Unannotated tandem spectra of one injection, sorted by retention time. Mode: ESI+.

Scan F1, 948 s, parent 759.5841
```
• 741.789|100.00
• 699.491|92.83
• 700.485|92.83
• 742.611|83.01
• 184.049|48.13
• 635.419|48.10
• 570.611|41.37
• 701.569|40.83
• 574.639|31.05
• 672.314|30.65
• 702.790|30.37
• 557.743|26.82
• 618.594|22.49
• 532.224|21.51
• 502.930|21.43
• 317.158|20.36
• 698.681|18.36
• 488.328|18.06
```

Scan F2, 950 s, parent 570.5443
```
• 272.254|100.00
• 225.135|48.26
• 254.246|21.88
• 496.559|13.47
• 328.291|12.19
• 135.042|10.82
• 271.267|7.75
• 149.039|6.79
• 123.014|6.18
• 137.076|5.17
• 207.137|5.08
• 151.078|4.85
• 158.165|4.70
• 121.026|4.21
• 153.052|3.84
• 136.179|3.42
• 163.139|3.35
• 253.271|2.61
```

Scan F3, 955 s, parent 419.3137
```
• 275.050|100.00
• 127.042|71.14
• 148.929|43.09
• 293.144|35.03
• 85.070|27.42
• 273.311|2.30
```

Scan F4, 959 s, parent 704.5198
```
• 184.006|100.00
• 184.992|18.82
• 186.037|10.10
• 685.498|4.10
• 686.527|2.44
```

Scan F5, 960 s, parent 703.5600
```
• 184.043|100.00
• 185.060|27.32
• 186.032|10.02
• 685.540|9.40
• 684.595|4.26
```

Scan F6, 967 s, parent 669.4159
```
• 611.267|100.00
• 545.495|22.78
• 652.514|13.63
• 544.548|12.09
• 233.147|11.28
• 609.391|6.72
• 651.695|5.91
• 611.879|5.87
• 557.118|4.60
• 333.166|4.46
• 461.003|4.30
• 476.994|4.10
• 554.386|3.80
• 586.063|2.67
• 624.434|2.21
• 315.261|2.16
• 332.251|2.12
• 408.822|2.11
```

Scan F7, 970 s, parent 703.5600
```
• 184.028|100.00
• 185.017|29.69
• 685.535|10.97
• 186.004|10.92
```

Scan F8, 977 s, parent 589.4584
```
• 531.234|100.00
• 571.298|31.40
• 572.321|9.09
• 557.295|8.62
• 529.283|7.20
• 419.356|5.93
• 445.150|5.25
• 503.821|5.22
• 327.145|4.70
• 339.329|4.47
• 467.431|4.38
• 122.956|4.27
• 502.834|4.24
• 308.324|4.22
• 489.270|3.89
• 559.020|3.78
• 270.212|3.54
• 551.384|3.51
```

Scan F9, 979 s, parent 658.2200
```
• 237.079|100.00
• 239.075|40.48
• 238.079|31.18
• 163.060|7.03
• 311.097|5.49
• 313.095|4.46
```

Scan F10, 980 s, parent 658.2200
```
• 609.150|100.00
• 237.092|11.86
• 608.355|10.39
• 239.049|7.27
• 238.068|4.73
• 607.451|2.20
• 313.105|2.07
```

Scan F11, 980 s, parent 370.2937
```
• 370.298|100.00
• 123.016|65.77
• 361.339|46.83
• 154.127|32.74
• 199.134|26.37
• 339.384|8.29
• 98.114|6.01
• 311.375|5.89
• 217.124|5.45
• 243.065|5.16
• 288.361|4.67
• 257.245|4.57
• 259.274|3.86
• 147.142|3.45
• 162.944|3.22
• 149.018|3.15
• 135.074|3.01
• 161.076|2.92
```

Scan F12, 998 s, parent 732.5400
```
• 184.031|100.00
• 185.027|27.05
• 186.025|12.52
• 591.447|5.06
```

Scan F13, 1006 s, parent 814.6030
```
• 184.072|100.00
• 631.465|18.15
• 377.835|5.26
• 475.727|5.13
• 332.215|5.12
• 650.613|5.08
• 628.876|4.91
• 177.894|4.90
• 709.596|4.81
• 474.576|4.79
• 133.023|4.78
• 228.907|4.51
```

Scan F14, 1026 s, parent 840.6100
```
• 802.467|100.00
• 781.457|90.72
• 782.589|82.28
• 603.554|45.90
• 627.573|30.59
• 655.560|28.42
• 780.666|20.28
• 803.598|17.70
• 183.994|15.83
• 822.486|10.69
• 657.457|10.37
• 796.668|8.44
• 753.548|7.45
• 779.732|6.72
• 654.633|6.50
• 597.546|5.79
• 524.196|5.78
• 653.631|5.69
```

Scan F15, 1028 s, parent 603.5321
```
• 603.529|100.00
• 263.192|56.25
• 319.264|54.79
• 267.184|23.35
• 529.480|14.99
• 245.214|14.55
• 175.068|10.17
• 149.093|9.74
• 135.119|9.24
• 249.202|9.06
• 341.332|8.84
• 547.484|7.92
• 137.044|7.69
• 177.055|7.64
• 163.148|7.41
• 301.245|5.70
• 161.103|5.61
• 147.129|5.51
```

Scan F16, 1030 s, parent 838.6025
```
• 653.462|100.00
• 780.501|41.31
• 778.453|16.52
```

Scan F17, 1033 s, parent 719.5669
```
• 184.028|100.00
• 701.510|13.81
• 595.442|12.71
• 184.823|2.17
```

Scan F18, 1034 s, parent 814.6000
```
• 756.429|100.00
• 629.460|68.51
• 628.448|13.79
• 673.483|10.99
• 627.468|7.59
• 502.292|2.40
```

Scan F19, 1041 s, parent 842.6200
```
• 804.443|100.00
• 784.503|46.83
• 805.554|30.32
• 783.446|23.02
• 502.310|14.01
• 600.198|13.35
• 464.267|10.24
• 824.490|7.79
• 782.403|7.68
• 508.294|4.74
• 518.113|4.31
• 829.618|4.17
• 503.319|4.11
• 601.226|2.69
• 825.375|2.58
• 515.116|2.50
```

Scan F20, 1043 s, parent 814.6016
```
• 184.073|100.00
• 629.541|25.42
• 342.307|19.20
• 502.329|14.07
• 341.304|13.81
• 503.327|8.34
• 343.311|6.31
• 95.084|5.57
• 628.541|5.43
• 133.100|4.07
• 121.101|3.90
• 203.178|3.67
• 119.086|3.48
• 694.013|3.13
• 796.588|3.12
• 649.059|3.08
• 776.598|3.04
• 264.138|2.94
```

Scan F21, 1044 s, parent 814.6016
```
• 629.482|100.00
• 756.489|84.91
• 628.500|18.64
• 627.570|11.43
• 673.473|9.02
• 184.034|4.18
• 755.599|3.69
• 502.326|2.82
```

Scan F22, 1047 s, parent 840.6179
```
• 782.474|100.00
• 655.408|44.04
• 781.388|27.98
• 502.295|11.21
• 804.457|10.28
• 780.764|8.26
• 657.521|6.67
• 177.094|4.97
• 753.428|4.88
• 184.216|4.83
• 656.725|3.88
• 504.284|3.75
• 729.316|3.74
• 560.342|3.14
• 528.224|3.06
• 779.950|3.04
• 227.125|3.02
• 763.503|2.81
```

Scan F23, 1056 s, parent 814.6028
```
• 184.073|100.00
• 629.543|10.22
• 342.307|4.90
• 341.302|4.88
• 343.310|3.97
• 796.570|3.76
• 93.069|2.85
• 797.580|2.13
• 759.543|2.02
```

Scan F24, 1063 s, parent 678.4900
```
• 537.478|100.00
• 536.474|13.82
• 535.471|11.59
• 184.073|8.45
• 109.101|3.94
• 95.085|3.74
• 209.190|3.63
• 210.193|3.14
• 135.117|2.44
• 253.251|2.41
• 121.101|2.20
• 97.101|2.16
```

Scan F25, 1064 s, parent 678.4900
```
• 537.440|100.00
• 536.518|14.73
• 535.482|11.32
```

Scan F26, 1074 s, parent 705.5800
```
• 184.073|100.00
• 185.077|25.51
• 186.077|10.63
```

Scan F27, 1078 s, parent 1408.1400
```
• 704.477|100.00
• 703.527|86.18
• 887.516|78.12
• 886.502|53.42
• 705.442|19.02
• 888.510|18.84
• 718.517|4.56
• 717.502|3.39
• 686.473|2.85
• 685.465|2.20
```

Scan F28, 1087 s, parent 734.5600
```
• 184.013|100.00
• 184.983|25.17
• 186.021|10.27
```

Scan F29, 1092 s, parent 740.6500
```
• 184.039|100.00
• 184.995|25.27
• 722.626|10.38
• 186.044|8.34
• 710.521|4.90
• 599.511|2.70
• 711.152|2.42
```

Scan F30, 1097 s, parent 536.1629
```
• 281.051|100.00
• 415.036|46.41
• 299.061|44.41
• 149.045|34.01
• 147.065|23.61
• 341.017|16.39
• 326.965|14.48
• 221.084|12.63
• 344.976|10.74
• 223.063|9.42
• 359.028|7.11
• 503.107|3.24
• 355.069|2.81
• 239.095|2.75
• 167.055|2.36
• 225.042|2.31
```

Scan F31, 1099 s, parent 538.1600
```
• 283.048|100.00
• 281.051|84.72
• 417.034|66.41
• 149.045|57.13
• 301.059|41.99
• 282.051|38.94
• 299.061|36.11
• 147.065|35.96
• 328.962|21.85
• 343.015|21.64
• 300.061|16.46
• 346.973|15.59
• 151.041|14.77
• 221.084|13.53
• 416.037|12.51
• 149.062|11.07
• 361.025|9.41
• 223.071|9.33
```

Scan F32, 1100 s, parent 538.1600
```
• 521.063|100.00
• 505.025|43.77
• 283.053|14.79
• 281.053|10.77
• 282.096|5.30
• 519.703|3.13
• 299.062|2.78
```

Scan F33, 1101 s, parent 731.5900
```
• 184.073|100.00
• 185.076|24.52
• 186.077|12.06
• 237.079|3.14
• 125.000|2.01
```

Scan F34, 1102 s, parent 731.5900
```
• 183.940|100.00
• 184.970|29.59
• 682.171|14.04
• 185.973|12.70
• 713.394|12.59
• 681.498|2.51
• 237.009|2.27
```

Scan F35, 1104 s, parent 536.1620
```
• 281.051|100.00
• 415.036|44.24
• 299.061|42.21
• 149.044|33.33
• 147.065|21.57
• 341.017|16.03
• 326.965|14.15
• 221.084|12.79
• 344.975|9.50
• 223.063|9.30
• 359.028|6.83
• 503.107|2.75
• 239.094|2.53
• 167.055|2.44
• 355.068|2.06
• 225.042|2.03
```

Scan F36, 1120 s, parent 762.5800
```
• 184.073|100.00
• 186.077|47.02
• 185.077|42.38
• 187.081|10.93
• 124.999|3.34
```

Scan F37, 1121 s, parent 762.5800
```
• 184.066|100.00
• 186.031|55.57
• 185.049|45.07
• 187.135|10.39
```

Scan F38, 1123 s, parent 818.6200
```
• 184.001|100.00
• 760.537|27.98
• 780.574|11.61
• 759.525|5.49
• 781.569|2.19
```

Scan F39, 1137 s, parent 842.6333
```
• 783.373|100.00
• 784.529|97.95
• 659.452|12.13
• 184.020|5.91
• 657.543|2.17
```

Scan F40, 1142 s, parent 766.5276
```
• 184.073|100.00
• 625.518|20.84
• 339.289|16.02
• 125.000|3.28
• 203.179|2.68
• 95.085|2.64
• 265.252|2.35
• 119.085|2.08
```

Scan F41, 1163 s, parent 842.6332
```
• 784.510|100.00
• 783.547|22.39
• 183.977|15.89
• 657.552|5.40
• 782.563|4.61
• 842.634|3.81
• 701.204|3.07
• 701.926|2.51
• 504.560|2.03
```

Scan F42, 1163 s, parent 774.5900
```
• 183.996|100.00
• 184.968|24.51
• 390.195|12.61
• 650.447|8.55
• 185.991|7.16
• 385.252|3.64
• 756.510|2.33
• 715.523|2.10
• 649.528|2.05
```

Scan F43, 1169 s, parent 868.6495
```
• 810.492|100.00
• 809.468|18.23
• 808.461|13.79
• 683.604|4.39
• 463.373|3.51
• 464.323|2.74
• 528.362|2.63
• 685.484|2.33
• 811.104|2.31
• 836.596|2.18
• 184.097|2.18
```

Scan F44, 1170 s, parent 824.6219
```
• 184.013|100.00
• 544.305|80.42
• 765.503|32.81
• 792.601|27.93
• 185.116|21.40
• 766.490|17.99
• 186.062|7.71
• 764.590|6.27
• 641.734|2.20
• 526.408|2.04
• 807.513|2.02
```

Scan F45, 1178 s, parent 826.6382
```
• 768.544|100.00
• 767.563|40.67
• 184.106|24.84
• 464.428|19.96
• 462.455|18.20
• 808.614|12.23
• 809.667|9.30
• 546.509|9.20
• 543.541|8.11
• 766.596|6.95
• 641.649|6.18
• 806.528|5.90
• 643.569|5.90
• 664.678|5.87
• 548.463|5.00
• 545.359|4.84
• 642.562|4.77
• 791.705|4.71
```

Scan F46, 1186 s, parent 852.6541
```
• 794.594|100.00
• 793.516|44.68
• 490.446|21.12
• 792.818|18.32
• 184.035|17.03
• 464.420|11.13
• 816.643|9.60
• 806.669|9.39
• 832.647|9.22
• 611.810|9.11
• 491.420|7.91
• 327.269|7.84
• 711.491|7.71
• 526.485|7.64
• 669.466|7.51
• 835.619|7.20
• 795.616|6.34
• 817.639|5.51
```

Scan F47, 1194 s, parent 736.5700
```
• 184.073|100.00
• 185.076|25.12
• 186.077|10.39
• 124.999|2.82
```

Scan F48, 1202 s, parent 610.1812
```
• 355.069|100.00
• 221.084|36.84
• 281.051|26.32
• 285.009|19.74
• 266.999|19.09
• 400.984|18.53
• 149.045|14.28
• 299.061|11.67
• 415.036|10.11
• 147.066|8.28
• 239.095|7.52
• 326.965|4.53
• 418.995|3.30
• 344.976|3.03
```

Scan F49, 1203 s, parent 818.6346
```
• 760.575|100.00
• 184.117|14.65
• 759.397|13.93
• 677.661|2.64
```

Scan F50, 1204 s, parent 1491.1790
```
• 943.554|100.00
• 760.525|77.78
• 731.552|52.29
• 774.559|7.68
• 745.635|2.57
• 914.642|2.26
• 863.631|2.10
```

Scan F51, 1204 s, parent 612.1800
```
• 357.067|100.00
• 355.069|64.31
• 221.084|51.61
• 356.070|42.65
• 402.982|30.96
• 281.051|29.66
• 149.045|28.20
• 285.009|24.83
• 266.999|24.18
• 268.995|20.09
• 283.048|20.02
• 223.080|18.57
• 287.006|17.24
• 147.065|14.84
• 222.085|14.81
• 282.051|13.98
• 417.033|12.51
• 299.061|11.88
```

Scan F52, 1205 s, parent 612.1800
```
• 357.007|100.00
• 355.017|59.91
• 356.019|41.70
• 579.072|8.38
• 373.049|5.11
• 221.015|5.07
• 280.999|4.80
• 283.008|4.12
• 595.052|2.96
• 371.034|2.95
• 223.039|2.53
• 222.019|2.48
• 282.000|2.43
• 372.085|2.10
```

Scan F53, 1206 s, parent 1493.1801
```
• 761.483|100.00
• 944.528|98.34
• 945.510|74.95
• 760.465|56.01
• 732.505|53.08
• 943.477|48.00
• 762.465|40.99
• 731.464|36.62
• 733.573|26.44
• 775.486|9.98
• 776.574|4.74
• 774.557|4.65
• 746.458|3.50
• 745.514|2.91
• 1434.005|2.75
• 714.505|2.53
• 916.697|2.26
• 863.731|2.04
```

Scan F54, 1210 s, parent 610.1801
```
• 355.069|100.00
• 221.084|41.50
• 281.051|31.23
• 266.998|26.83
• 285.009|26.17
• 400.984|22.38
• 149.045|18.03
• 299.061|12.96
• 147.065|11.19
• 415.036|9.98
• 239.095|8.15
• 326.965|6.12
• 418.995|4.20
• 344.976|4.02
• 225.042|2.67
• 339.038|2.07
```

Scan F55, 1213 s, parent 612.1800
```
• 357.067|100.00
• 355.069|65.48
• 356.070|37.33
• 221.084|36.79
• 281.051|20.80
• 402.982|19.42
• 283.048|17.54
• 149.045|16.06
• 417.034|15.17
• 266.999|14.69
• 223.080|14.23
• 285.009|14.17
• 222.084|12.18
• 287.006|10.87
• 268.996|10.30
• 147.065|9.38
• 282.052|8.23
• 299.061|7.95
```

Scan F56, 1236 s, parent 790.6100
```
• 184.073|100.00
• 186.077|41.58
• 185.077|41.41
• 187.081|8.25
• 125.000|3.63
```

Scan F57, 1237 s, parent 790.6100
```
• 184.037|100.00
• 185.043|41.21
• 186.039|33.67
• 187.028|8.43
```

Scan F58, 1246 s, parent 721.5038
```
• 184.066|100.00
• 663.491|31.62
• 713.092|14.33
• 597.533|7.45
• 703.637|6.87
• 618.386|6.76
• 281.248|6.62
• 584.722|4.23
• 185.106|3.89
• 677.558|3.40
• 300.856|3.07
• 505.816|2.53
• 580.648|2.51
```

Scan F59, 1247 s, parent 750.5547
```
• 184.073|100.00
• 551.327|80.37
• 607.390|58.30
• 495.267|37.70
• 146.982|19.93
• 185.077|18.62
• 663.452|17.19
• 387.289|9.46
• 626.516|7.43
• 359.259|6.46
• 361.272|6.15
• 186.077|5.82
• 625.512|5.13
• 604.538|4.44
• 603.540|4.16
• 555.691|2.60
• 370.900|2.53
• 496.263|2.46
```

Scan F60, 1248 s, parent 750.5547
```
• 663.319|100.00
• 625.420|16.70
• 626.467|15.70
• 183.973|12.04
• 607.295|11.52
• 392.202|9.95
• 390.171|8.62
• 364.160|5.48
• 750.564|3.79
• 359.246|3.15
• 732.518|3.12
• 184.966|3.06
• 387.274|2.49
```

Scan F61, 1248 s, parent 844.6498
```
• 786.516|100.00
• 785.407|57.23
• 184.025|25.46
• 659.570|25.07
• 686.381|5.38
• 269.044|3.52
• 550.305|3.36
• 760.576|2.94
• 268.106|2.69
• 834.960|2.05
• 532.388|2.04
• 784.555|2.03
```

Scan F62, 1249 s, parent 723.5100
```
• 664.500|100.00
• 663.397|47.51
• 599.569|10.24
• 705.718|9.69
• 608.394|5.80
• 598.436|5.02
• 607.635|4.25
• 625.439|4.11
• 679.454|3.22
• 184.150|2.38
```

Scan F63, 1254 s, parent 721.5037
```
• 184.073|100.00
• 185.076|29.57
• 186.077|18.05
```

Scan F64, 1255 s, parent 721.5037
```
• 183.964|100.00
• 185.074|33.13
• 186.086|13.49
• 480.328|6.95
• 479.377|4.61
• 597.529|3.72
• 499.115|2.30
```

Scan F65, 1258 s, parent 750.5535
```
• 184.073|100.00
• 185.076|22.34
• 361.273|20.56
• 551.328|12.85
• 607.390|9.57
• 186.077|8.63
• 146.981|7.75
• 390.277|7.12
• 603.537|6.92
• 495.264|6.28
• 203.179|4.52
• 626.517|3.74
• 105.070|3.03
• 95.085|3.03
• 125.000|2.96
• 119.085|2.89
• 707.499|2.74
• 387.290|2.69
```

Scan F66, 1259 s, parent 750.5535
```
• 390.250|100.00
• 663.416|57.47
• 361.267|21.63
• 626.537|21.06
• 184.027|19.97
• 707.495|16.71
• 392.291|15.34
• 732.473|13.95
• 364.230|11.50
• 609.500|9.67
• 607.415|8.73
• 603.572|6.04
• 359.171|5.44
• 185.051|5.24
• 387.315|5.19
• 625.610|4.39
• 186.086|2.66
• 608.497|2.52
```

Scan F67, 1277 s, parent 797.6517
```
• 183.956|100.00
• 755.375|46.07
• 184.936|10.14
• 780.519|8.68
• 657.378|8.19
• 779.573|5.83
• 675.432|4.53
• 414.257|3.47
• 738.427|2.94
• 739.466|2.32
```

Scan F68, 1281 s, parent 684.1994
```
• 341.017|100.00
• 355.069|50.78
• 359.028|43.68
• 221.084|41.04
• 429.088|25.15
• 149.045|20.62
• 281.051|19.07
• 225.043|18.52
• 400.984|15.39
• 147.065|13.68
• 207.032|13.24
• 285.009|12.66
• 266.999|12.14
• 239.095|7.60
• 299.061|7.50
• 475.003|6.36
• 223.063|5.72
• 418.994|2.85
```

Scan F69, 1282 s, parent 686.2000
```
• 343.015|100.00
• 341.017|94.38
• 221.084|59.47
• 357.067|55.32
• 355.069|55.08
• 342.018|54.30
• 431.086|44.80
• 361.025|40.19
• 359.028|39.06
• 149.045|34.06
• 356.070|32.25
• 281.051|23.77
• 429.088|23.73
• 225.043|23.50
• 223.079|22.40
• 147.065|22.34
• 360.028|21.47
• 207.032|20.07
```

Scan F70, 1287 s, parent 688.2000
```
• 343.015|100.00
• 361.025|47.51
• 344.015|40.45
• 357.068|39.53
• 345.013|37.38
• 342.018|37.28
• 221.084|34.59
• 223.080|29.76
• 341.017|29.27
• 149.044|28.00
• 358.068|22.17
• 359.062|20.91
• 433.083|20.78
• 431.086|20.36
• 362.026|19.19
• 147.065|18.75
• 363.024|17.83
• 356.070|15.77
```

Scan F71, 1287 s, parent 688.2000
```
• 433.040|100.00
• 431.033|95.75
• 432.036|51.81
• 430.062|29.20
• 357.047|21.22
• 429.063|17.25
• 342.984|16.96
• 359.129|15.66
• 358.140|10.89
• 344.083|9.48
• 355.045|8.99
• 356.058|8.50
• 341.991|8.11
• 345.010|5.47
• 341.002|4.15
• 223.010|3.75
• 269.107|3.36
• 449.108|2.95
```

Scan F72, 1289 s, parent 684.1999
```
• 341.017|100.00
• 355.069|55.27
• 359.028|41.60
• 221.084|38.04
• 429.088|35.35
• 281.051|18.97
• 149.045|18.63
• 225.042|17.05
• 400.984|14.14
• 147.065|11.91
• 207.032|11.33
• 266.998|10.52
• 285.009|9.55
• 239.094|7.90
• 299.061|7.61
• 475.003|6.36
• 223.063|5.58
• 415.035|2.63
```

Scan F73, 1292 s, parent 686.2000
```
• 343.014|100.00
• 341.017|99.76
• 357.067|64.16
• 342.018|57.96
• 221.084|56.05
• 355.068|48.14
• 431.086|43.31
• 361.025|41.16
• 359.028|36.18
• 149.044|30.15
• 356.071|27.27
• 225.043|26.34
• 147.065|24.85
• 360.029|20.31
• 223.080|19.93
• 281.051|19.84
• 429.086|19.49
• 207.032|17.85
```

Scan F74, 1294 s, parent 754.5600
```
• 393.214|100.00
• 392.236|67.87
• 394.201|53.81
• 736.459|26.42
• 362.228|25.02
• 363.201|15.77
• 361.216|14.84
• 735.517|6.41
• 295.255|2.61
• 613.549|2.14
```

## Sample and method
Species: Homo sapiens
Mass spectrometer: LTQ Velos ETD
Sample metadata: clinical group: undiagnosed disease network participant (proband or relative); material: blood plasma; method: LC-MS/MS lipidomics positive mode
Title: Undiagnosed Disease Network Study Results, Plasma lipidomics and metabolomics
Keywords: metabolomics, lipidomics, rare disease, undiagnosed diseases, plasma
